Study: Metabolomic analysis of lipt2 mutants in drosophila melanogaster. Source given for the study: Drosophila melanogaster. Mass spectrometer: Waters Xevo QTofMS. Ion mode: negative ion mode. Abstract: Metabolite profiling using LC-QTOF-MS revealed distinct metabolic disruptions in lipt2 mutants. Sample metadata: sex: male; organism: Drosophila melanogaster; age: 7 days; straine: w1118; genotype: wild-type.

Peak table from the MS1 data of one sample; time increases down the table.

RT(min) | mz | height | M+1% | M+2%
11.65 | 110.902 | 1.4e1 | - | -
11.65 | 117.018 | 6.1e0 | - | -
11.65 | 143.768 | 2.0e0 | - | -
11.66 | 157.997 | 2.6e1 | - | -
11.66 | 209.013 | 5.0e0 | - | -
11.68 | 175.096 | 3.0e1 | - | -
11.68 | 60.017 | 7.0e0 | - | -
11.68 | 145.088 | 6.1e0 | - | -
11.69 | 72.947 | 3.0e1 | - | -
11.69 | 143.033 | 1.8e1 | - | -
11.70 | 349.186 | 1.1e1 | - | -
11.70 | 729.243 | 6.1e0 | - | -
11.71 | 159.063 | 1.5e1 | - | -
11.71 | 125.049 | 9.1e0 | - | -
11.71 | 158.374 | 3.5e0 | - | -
11.71 | 114.058 | 3.0e0 | - | -
11.71 | 142.607 | 2.0e0 | - | -
11.72 | 710.255 | 1.3e1 | - | -
11.72 | 352.954 | 7.1e0 | - | -
11.72 | 143.974 | 7.0e0 | - | -
11.73 | 102.960 | 1.1e1 | - | -
11.73 | 121.028 | 7.1e0 | - | -
11.75 | 143.029 | 1.4e1 | - | -
11.76 | 135.046 | 2.3e1 | - | -
11.76 | 144.977 | 1.7e1 | - | -
11.76 | 728.396 | 1.4e1 | - | -
11.76 | 94.929 | 6.1e0 | - | -
11.76 | 101.934 | 4.1e0 | - | -
11.77 | 92.930 | 1.0e1 | - | -
11.77 | 101.024 | 8.1e0 | - | -
11.77 | 201.022 | 3.0e0 | - | -
11.78 | 119.035 | 2.8e1 | - | -
11.79 | 142.025 | 1.8e1 | - | -
11.79 | 202.095 | 1.3e1 | - | -
11.79 | 244.153 | 1.0e1 | - | -
11.79 | 115.041 | 5.1e0 | - | -
11.79 | 157.205 | 4.1e0 | - | -
11.80 | 134.943 | 1.7e1 | - | -
11.80 | 118.969 | 1.3e1 | - | -
11.80 | 134.895 | 8.0e0 | - | -
11.80 | 341.115 | 4.1e0 | - | -
11.82 | 130.946 | 2.8e1 | - | -
11.82 | 217.050 | 2.6e1 | - | -
11.82 | 195.813 | 1.4e1 | - | -
11.82 | 191.096 | 9.1e0 | - | -
11.82 | 94.924 | 8.7e0 | - | -
11.82 | 238.990 | 7.1e0 | - | -
11.82 | 73.031 | 4.4e0 | - | -
11.82 | 234.978 | 2.0e0 | - | -
11.84 | 144.973 | 1.5e1 | - | -
11.84 | 162.931 | 3.0e0 | - | -
11.85 | 87.044 | 1.3e1 | - | -
11.85 | 199.806 | 9.1e0 | - | -
11.86 | 181.069 | 2.9e1 | - | -
11.86 | 89.024 | 2.6e1 | - | -
11.86 | 110.899 | 2.0e1 | - | -
11.86 | 111.080 | 1.4e1 | - | -
11.86 | 224.979 | 9.1e0 | - | -
11.86 | 74.941 | 9.1e0 | - | -
11.87 | 99.045 | 6.6e0 | - | -
11.87 | 266.113 | 2.0e0 | - | -
11.88 | 129.090 | 7.9e0 | - | -
11.88 | 147.066 | 5.1e0 | - | -
11.90 | 96.961 | 7.1e0 | - | -
11.92 | 92.926 | 1.0e1 | - | -
11.92 | 228.124 | 9.1e0 | - | -
11.92 | 117.021 | 9.1e0 | - | -
11.92 | 173.090 | 4.1e0 | - | -
11.92 | 158.933 | 3.0e0 | - | -
11.94 | 130.945 | 2.8e1 | - | -
11.94 | 239.106 | 2.4e1 | - | -
11.94 | 195.817 | 1.1e1 | - | -
11.94 | 315.230 | 8.1e0 | - | -
11.94 | 78.917 | 4.1e0 | - | -
11.94 | 133.050 | 3.0e0 | - | -
11.95 | 160.937 | 5.1e0 | - | -
11.97 | 165.023 | 8.1e0 | - | -
11.97 | 100.043 | 3.0e0 | - | -
11.98 | 200.097 | 1.4e1 | - | -
11.98 | 142.091 | 3.0e0 | - | -
12.00 | 118.929 | 2.2e1 | - | -
12.01 | 119.036 | 3.1e1 | - | -
12.01 | 249.079 | 2.2e1 | - | -
12.01 | 118.966 | 1.1e1 | - | -
12.01 | 128.010 | 8.1e0 | - | -
12.01 | 83.022 | 2.0e0 | - | -
12.02 | 283.098 | 1.4e1 | - | -
12.02 | 219.047 | 1.3e1 | - | -
12.05 | 200.101 | 2.2e1 | - | -
12.05 | 184.066 | 9.9e0 | - | -
12.05 | 101.021 | 8.1e0 | - | -
12.06 | 60.021 | 8.1e0 | - | -
12.07 | 195.809 | 1.2e1 | - | -
12.07 | 114.058 | 6.1e0 | - | -
12.07 | 103.038 | 3.0e0 | - | -
12.07 | 135.041 | 2.0e0 | - | -
12.08 | 157.993 | 3.0e1 | - | -
12.09 | 112.903 | 5.1e0 | - | -
12.09 | 136.894 | 4.1e0 | - | -
12.11 | 82.976 | 2.0e0 | - | -
12.12 | 116.927 | 4.1e0 | - | -
12.14 | 182.076 | 8.1e0 | - | -
12.14 | 129.091 | 7.1e0 | - | -
12.14 | 73.027 | 6.1e0 | - | -
12.16 | 179.058 | 5.1e0 | - | -
12.16 | 101.933 | 3.0e0 | - | -
12.18 | 102.957 | 1.6e1 | - | -
12.18 | 118.973 | 9.4e0 | - | -
12.18 | 104.952 | 5.1e0 | - | -
12.19 | 134.945 | 1.3e1 | - | -
12.19 | 92.929 | 1.1e1 | - | -
12.19 | 99.049 | 9.1e0 | - | -
12.20 | 350.144 | 8.1e0 | - | -
12.20 | 71.012 | 3.0e0 | - | -
12.20 | 135.041 | 2.0e0 | - | -
12.21 | 233.048 | 2.0e1 | - | -
12.22 | 217.047 | 2.8e1 | - | -
12.22 | 132.944 | 2.5e1 | - | -
12.22 | 200.095 | 1.7e1 | - | -
12.23 | 238.994 | 1.5e1 | - | -
12.25 | 114.061 | 4.1e0 | - | -
12.25 | 101.935 | 2.0e0 | - | -
12.26 | 116.973 | 2.9e1 | - | -
12.26 | 244.133 | 7.1e0 | - | -
12.27 | 74.938 | 1.0e1 | - | -
12.28 | 87.010 | 1.3e1 | - | -
12.29 | 169.050 | 1.8e1 | - | -
12.29 | 352.942 | 8.1e0 | - | -
12.30 | 175.033 | 6.1e0 | - | -
12.32 | 60.018 | 1.3e1 | - | -
12.32 | 152.070 | 5.1e0 | - | -
12.32 | 161.080 | 3.8e0 | - | -
12.33 | 112.896 | 3.0e0 | - | -
12.35 | 202.093 | 1.1e1 | - | -
12.35 | 254.965 | 8.1e0 | - | -
12.35 | 121.029 | 7.5e0 | - | -
12.35 | 96.922 | 3.0e0 | - | -
12.37 | 144.973 | 1.2e1 | - | -
12.37 | 120.927 | 1.0e1 | - | -
12.37 | 101.023 | 9.1e0 | - | -
12.37 | 111.082 | 8.1e0 | - | -
12.37 | 101.935 | 5.1e0 | - | -
12.39 | 186.118 | 5.1e0 | - | -
12.39 | 120.040 | 3.0e0 | - | -
12.40 | 87.047 | 1.0e1 | - | -
12.40 | 78.920 | 3.0e0 | - | -
12.41 | 157.996 | 2.0e1 | - | -
12.41 | 112.896 | 3.0e0 | - | -
12.42 | 100.933 | 2.1e1 | - | -
12.42 | 143.029 | 1.2e1 | - | -
12.42 | 278.119 | 8.1e0 | - | -
12.42 | 282.129 | 4.1e0 | - | -
12.43 | 172.095 | 1.3e1 | - | -
12.43 | 256.126 | 9.1e0 | - | -
12.43 | 143.982 | 7.1e0 | - | -
12.44 | 804.055 | 2.8e1 | - | -
12.44 | 260.106 | 1.6e1 | - | -
12.44 | 224.126 | 1.4e1 | - | -
12.44 | 128.007 | 8.2e0 | - | -
12.44 | 134.893 | 8.1e0 | - | -
12.44 | 109.043 | 2.0e0 | - | -
12.46 | 202.987 | 6.1e0 | - | -
12.46 | 239.078 | 2.0e0 | - | -
12.47 | 280.131 | 1.7e1 | - | -
12.47 | 92.929 | 1.2e1 | - | -
12.47 | 336.968 | 7.6e0 | - | -
12.47 | 383.029 | 2.0e0 | - | -
12.48 | 184.065 | 9.4e0 | - | -
12.49 | 157.996 | 2.8e1 | - | -
12.49 | 320.997 | 6.1e0 | - | -
12.49 | 131.937 | 4.7e0 | - | -
12.49 | 322.942 | 3.1e0 | - | -
12.50 | 102.956 | 1.3e1 | - | -
12.50 | 219.044 | 9.1e0 | - | -
12.50 | 60.019 | 6.1e0 | - | -
12.50 | 147.066 | 3.0e0 | - | -
12.50 | 133.015 | 3.0e0 | - | -
12.50 | 114.893 | 2.0e0 | - | -
12.51 | 142.019 | 2.5e1 | - | -
12.51 | 182.994 | 6.1e0 | - | -
12.53 | 264.137 | 3.0e1 | 13 | -
12.53 | 156.101 | 1.6e1 | - | -
12.53 | 224.978 | 7.1e0 | - | -
12.53 | 144.042 | 3.0e0 | - | -
12.54 | 191.093 | 8.9e0 | - | -
12.55 | 101.026 | 1.3e1 | - | -
12.55 | 129.016 | 6.1e0 | - | -
12.56 | 120.925 | 1.3e1 | - | -
12.56 | 61.017 | 2.0e0 | - | -
12.57 | 288.184 | 2.0e1 | - | -
12.57 | 104.956 | 6.1e0 | - | -
12.58 | 119.037 | 1.3e1 | - | -
12.58 | 80.979 | 2.0e0 | - | -
12.62 | 217.051 | 2.5e1 | - | -
12.62 | 94.921 | 9.1e0 | - | -
12.62 | 280.133 | 8.1e0 | - | -
12.62 | 288.177 | 7.1e0 | - | -
12.63 | 60.022 | 7.1e0 | - | -
12.64 | 189.017 | 6.1e0 | - | -
12.65 | 132.946 | 2.8e1 | - | -
12.65 | 157.089 | 2.1e1 | - | -
12.65 | 143.982 | 1.1e1 | - | -
12.67 | 144.975 | 1.7e1 | - | -
12.67 | 102.959 | 1.5e1 | - | -
12.67 | 306.989 | 4.1e0 | - | -
12.68 | 199.145 | 1.5e1 | - | -
12.68 | 145.087 | 1.2e1 | - | -
12.68 | 154.086 | 5.1e0 | - | -
12.69 | 888.411 | 2.1e1 | - | -
12.69 | 907.398 | 6.1e0 | - | -
12.70 | 313.215 | 2.6e1 | - | -
12.70 | 91.006 | 6.1e0 | - | -
12.71 | 134.944 | 1.2e1 | - | -
12.72 | 60.019 | 8.1e0 | - | -
12.74 | 182.988 | 5.1e0 | - | -
12.74 | 117.051 | 2.0e0 | - | -
12.75 | 266.122 | 1.1e1 | - | -
12.75 | 137.033 | 5.1e0 | - | -
12.75 | 109.043 | 3.0e0 | - | -
12.76 | 142.019 | 2.2e1 | - | -
12.76 | 100.934 | 2.0e1 | - | -
12.76 | 200.094 | 1.4e1 | - | -
12.76 | 112.896 | 5.1e0 | - | -
12.77 | 144.971 | 1.3e1 | - | -
12.78 | 119.034 | 2.8e1 | 7 | -
12.78 | 217.049 | 2.3e1 | - | -
12.80 | 191.086 | 1.1e1 | - | -
12.80 | 165.017 | 6.1e0 | - | -
12.80 | 244.158 | 6.1e0 | - | -
12.80 | 113.991 | 3.0e0 | - | -
12.82 | 116.970 | 1.8e1 | - | -
12.82 | 182.984 | 6.1e0 | - | -
12.82 | 158.222 | 3.0e0 | - | -
12.82 | 71.013 | 2.0e0 | - | -
12.83 | 130.949 | 2.2e1 | - | -
12.83 | 99.044 | 8.1e0 | - | -
12.84 | 173.085 | 5.1e0 | - | -
12.86 | 238.997 | 1.2e1 | - | -
12.86 | 96.965 | 7.1e0 | - | -
12.86 | 61.017 | 3.0e0 | - | -
12.86 | 146.049 | 2.0e0 | - | -
12.88 | 160.936 | 4.1e0 | - | -
12.89 | 200.097 | 2.0e1 | - | -
12.89 | 91.003 | 4.1e0 | - | -
12.90 | 108.903 | 2.5e1 | - | -
12.90 | 87.009 | 1.3e1 | - | -
12.90 | 159.997 | 4.5e0 | - | -
12.90 | 124.052 | 4.1e0 | - | -
12.90 | 313.220 | 2.0e0 | - | -
12.91 | 102.957 | 1.5e1 | - | -
12.91 | 159.103 | 1.5e1 | - | -
12.91 | 135.047 | 1.3e1 | - | -
12.91 | 111.085 | 8.1e0 | - | -
12.91 | 141.904 | 3.1e0 | - | -
12.91 | 269.091 | 3.0e0 | - | -
12.92 | 157.086 | 1.7e1 | - | -
12.92 | 110.901 | 1.6e1 | - | -
12.92 | 274.166 | 1.0e1 | - | -
12.92 | 94.926 | 7.1e0 | - | -
12.93 | 157.993 | 2.4e1 | - | -
12.93 | 143.030 | 1.0e1 | - | -
12.93 | 118.970 | 8.4e0 | - | -
12.93 | 105.017 | 6.4e0 | - | -
12.95 | 119.036 | 2.5e1 | - | -
12.95 | 115.067 | 5.2e0 | - | -
12.96 | 117.011 | 6.1e0 | - | -
12.98 | 120.930 | 9.1e0 | - | -
12.98 | 191.092 | 8.4e0 | - | -
13.00 | 238.991 | 1.3e1 | - | -
13.00 | 101.026 | 1.2e1 | - | -
13.00 | 129.096 | 3.0e0 | - | -
13.02 | 132.945 | 2.5e1 | - | -
13.02 | 99.043 | 5.1e0 | - | -
13.03 | 143.973 | 8.1e0 | - | -
13.03 | 184.052 | 7.1e0 | - | -
13.03 | 154.085 | 5.1e0 | - | -
13.04 | 87.045 | 1.2e1 | - | -
13.04 | 128.003 | 1.0e1 | - | -
13.05 | 157.995 | 3.0e1 | - | -
13.05 | 200.100 | 1.8e1 | - | -
13.05 | 120.927 | 1.1e1 | - | -
13.05 | 203.007 | 3.0e0 | - | -
13.06 | 157.093 | 1.0e1 | - | -
13.06 | 96.044 | 7.1e0 | - | -
13.07 | 217.048 | 2.5e1 | - | -
13.07 | 156.104 | 1.2e1 | - | -
13.07 | 271.037 | 7.2e0 | - | -
13.07 | 184.058 | 5.1e0 | - | -
13.07 | 101.933 | 3.0e0 | - | -
13.10 | 202.095 | 1.4e1 | - | -
13.10 | 96.966 | 8.1e0 | - | -
13.10 | 128.012 | 7.1e0 | - | -
13.10 | 114.058 | 5.1e0 | - | -
13.10 | 134.894 | 5.0e0 | - | -
13.10 | 182.838 | 4.1e0 | - | -
13.11 | 224.126 | 9.1e0 | - | -
13.12 | 92.930 | 1.1e1 | - | -
13.13 | 196.133 | 2.1e1 | - | -
13.13 | 223.024 | 7.1e0 | - | -
13.13 | 180.020 | 2.0e0 | - | -
13.15 | 118.931 | 2.7e1 | - | -
13.15 | 112.899 | 5.7e0 | - | -
13.16 | 83.023 | 4.1e0 | - | -
13.16 | 147.063 | 2.0e0 | - | -
13.17 | 110.903 | 1.0e1 | - | -
13.18 | 104.951 | 5.3e0 | - | -
13.18 | 171.639 | 2.0e0 | - | -
13.19 | 157.991 | 2.2e1 | - | -
13.19 | 80.972 | 3.0e0 | - | -
13.20 | 115.076 | 2.2e1 | - | -
13.23 | 142.019 | 2.4e1 | - | -
13.23 | 186.118 | 7.1e0 | - | -
13.23 | 111.080 | 6.2e0 | - | -
13.24 | 228.128 | 2.3e1 | - | -
13.24 | 134.946 | 1.1e1 | - | -
13.25 | 135.046 | 1.1e1 | - | -
13.25 | 74.938 | 1.0e1 | - | -
13.25 | 379.093 | 2.0e0 | - | -
13.26 | 108.903 | 2.2e1 | - | -
13.26 | 103.038 | 3.0e0 | - | -
13.27 | 157.088 | 1.2e1 | - | -
13.29 | 132.949 | 2.2e1 | - | -
13.29 | 68.998 | 2.0e0 | - | -
13.31 | 155.070 | 1.5e1 | - | -
13.31 | 202.099 | 1.4e1 | - | -
13.31 | 222.110 | 4.4e0 | - | -
13.31 | 282.140 | 3.0e0 | - | -
13.32 | 154.086 | 5.1e0 | - | -
13.33 | 119.034 | 2.5e1 | - | -
13.33 | 129.022 | 8.1e0 | - | -
13.33 | 272.114 | 4.1e0 | - | -
13.33 | 101.060 | 3.0e0 | - | -
13.33 | 224.019 | 3.0e0 | - | -
13.34 | 130.942 | 2.5e1 | - | -
13.34 | 182.992 | 6.7e0 | - | -
13.34 | 112.893 | 5.6e0 | - | -
13.34 | 78.922 | 3.0e0 | - | -
13.36 | 280.133 | 1.1e1 | - | -
13.38 | 137.036 | 6.1e0 | - | -
13.39 | 119.087 | 1.4e1 | - | -
13.39 | 92.927 | 1.2e1 | - | -
13.39 | 143.983 | 1.0e1 | - | -
13.39 | 224.125 | 8.1e0 | - | -
13.41 | 189.053 | 1.7e1 | - | -
13.41 | 200.100 | 1.7e1 | - | -
13.41 | 112.895 | 6.1e0 | - | -
13.42 | 94.927 | 7.9e0 | - | -
13.42 | 114.053 | 5.1e0 | - | -
13.42 | 96.045 | 3.0e0 | - | -
13.44 | 119.033 | 2.0e1 | - | -
13.44 | 225.122 | 2.0e0 | - | -
13.45 | 60.022 | 9.0e0 | - | -
13.45 | 74.939 | 8.1e0 | - | -
13.45 | 111.079 | 6.1e0 | - | -
13.45 | 160.947 | 3.0e0 | - | -
13.46 | 217.050 | 2.4e1 | - | -
13.46 | 110.899 | 1.9e1 | - | -
13.47 | 87.008 | 9.5e0 | - | -
13.47 | 324.907 | 3.0e0 | - | -
13.48 | 212.981 | 2.3e1 | - | -
13.48 | 134.942 | 9.1e0 | - | -
13.48 | 147.064 | 3.0e0 | - | -
13.48 | 147.025 | 2.0e0 | - | -
13.48 | 71.013 | 2.0e0 | - | -
13.49 | 157.994 | 2.3e1 | - | -
13.51 | 108.901 | 2.3e1 | - | -
13.51 | 111.086 | 7.1e0 | - | -
13.51 | 117.022 | 6.1e0 | - | -
13.52 | 224.130 | 5.1e0 | - | -
13.53 | 132.948 | 2.6e1 | - | -
13.53 | 219.047 | 1.0e1 | - | -
13.53 | 171.097 | 9.6e0 | - | -
13.53 | 336.980 | 7.1e0 | - | -
13.54 | 135.046 | 1.1e1 | - | -
13.54 | 94.929 | 9.4e0 | - | -
13.54 | 91.001 | 5.1e0 | - | -
13.55 | 142.021 | 2.1e1 | - | -
13.55 | 87.047 | 1.0e1 | - | -
13.57 | 168.992 | 1.3e1 | - | -
13.58 | 200.093 | 1.7e1 | - | -
13.58 | 244.160 | 5.1e0 | - | -
13.59 | 223.019 | 1.0e1 | - | -
13.59 | 101.027 | 7.1e0 | - | -
13.59 | 61.018 | 3.0e0 | - | -
13.60 | 265.267 | 1.9e1 | - | -
13.60 | 309.255 | 1.6e1 | - | -
13.60 | 134.946 | 1.4e1 | - | -
13.60 | 120.929 | 1.1e1 | - | -
13.60 | 322.954 | 5.1e0 | - | -
13.61 | 118.931 | 2.2e1 | - | -
13.61 | 73.030 | 3.0e0 | - | -
13.62 | 168.987 | 1.2e1 | - | -
13.62 | 118.973 | 9.1e0 | - | -
13.62 | 117.018 | 8.1e0 | - | -
13.62 | 280.141 | 5.1e0 | - | -
13.62 | 129.017 | 5.0e0 | - | -
13.62 | 59.797 | 2.0e0 | - | -
13.64 | 182.988 | 1.3e1 | - | -
13.64 | 105.025 | 4.1e0 | - | -
13.66 | 169.087 | 1.9e1 | - | -
